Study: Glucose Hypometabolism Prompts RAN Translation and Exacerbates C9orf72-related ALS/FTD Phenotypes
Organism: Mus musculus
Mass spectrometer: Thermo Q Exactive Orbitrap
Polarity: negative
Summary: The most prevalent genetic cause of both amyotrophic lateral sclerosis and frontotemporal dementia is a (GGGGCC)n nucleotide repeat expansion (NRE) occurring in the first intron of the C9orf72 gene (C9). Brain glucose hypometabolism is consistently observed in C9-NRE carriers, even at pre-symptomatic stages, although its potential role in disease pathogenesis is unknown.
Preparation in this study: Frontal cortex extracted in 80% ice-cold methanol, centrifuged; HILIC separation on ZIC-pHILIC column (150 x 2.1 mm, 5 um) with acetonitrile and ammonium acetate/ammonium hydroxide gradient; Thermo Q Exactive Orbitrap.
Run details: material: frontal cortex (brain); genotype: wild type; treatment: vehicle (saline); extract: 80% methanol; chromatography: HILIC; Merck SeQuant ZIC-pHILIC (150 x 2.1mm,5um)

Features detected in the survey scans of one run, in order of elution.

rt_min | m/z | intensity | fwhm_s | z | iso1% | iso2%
13.48 | 243.062 | 8.3e4 | 12 | - | - | -
13.48 | 298.931 | 3.4e4 | 47 | - | - | -
13.48 | 119.030 | 3.0e4 | 14 | - | - | -
13.48 | 135.026 | 2.4e4 | 22 | - | - | -
13.48 | 510.964 | 2.2e4 | 8 | - | - | -
13.48 | 544.921 | 2.0e4 | 26 | - | - | -
13.51 | 160.025 | 2.1e5 | 33 | - | - | -
13.51 | 481.050 | 7.9e4 | 14 | - | - | -
13.51 | 175.036 | 3.1e4 | 9 | - | - | -
13.51 | 390.953 | 2.6e4 | 20 | - | - | -
13.51 | 135.050 | 2.2e4 | 106 | - | - | -
13.51 | 316.981 | 2.0e4 | 19 | - | - | -
13.51 | 200.986 | 1.9e4 | 31 | - | - | -
13.53 | 305.069 | 2.7e5 | 12 | 2 | 23 | -
13.53 | 116.983 | 3.1e4 | 102 | - | - | -
13.53 | 655.108 | 2.3e4 | 13 | - | - | -
13.53 | 373.100 | 2.2e4 | 10 | - | - | -
13.53 | 421.076 | 2.2e4 | 16 | - | - | -
13.53 | 731.104 | 2.0e4 | 10 | - | - | -
13.53 | 744.084 | 2.0e4 | 13 | - | - | -
13.55 | 310.988 | 1.7e5 | 17 | - | - | -
13.55 | 338.066 | 4.2e4 | 13 | - | - | -
13.55 | 128.030 | 3.0e4 | 26 | - | - | -
13.55 | 709.122 | 2.9e4 | 13 | - | - | -
13.55 | 135.034 | 2.7e4 | 32 | - | - | -
13.55 | 239.004 | 1.9e4 | 20 | - | - | -
13.57 | 633.127 | 6.3e4 | 14 | - | - | -
13.57 | 309.992 | 4.6e4 | 15 | - | - | -
13.57 | 272.000 | 3.0e4 | 16 | - | - | -
13.57 | 211.025 | 2.1e4 | 55 | - | - | -
13.57 | 152.046 | 2.0e4 | 85 | - | - | -
13.59 | 388.966 | 2.7e5 | 22 | 1 | 15 | -
13.59 | 304.079 | 1.6e5 | 13 | 1 | 9 | -
13.59 | 466.943 | 9.5e4 | 22 | 1 | 23 | -
13.59 | 387.969 | 6.8e4 | 17 | - | - | -
13.59 | 174.017 | 4.0e4 | 56 | - | - | -
13.59 | 465.946 | 2.5e4 | 22 | - | - | -
13.59 | 176.020 | 2.0e4 | 11 | - | - | -
13.62 | 152.986 | 2.3e5 | 16 | - | - | -
13.62 | 371.538 | 3.5e4 | 17 | - | - | -
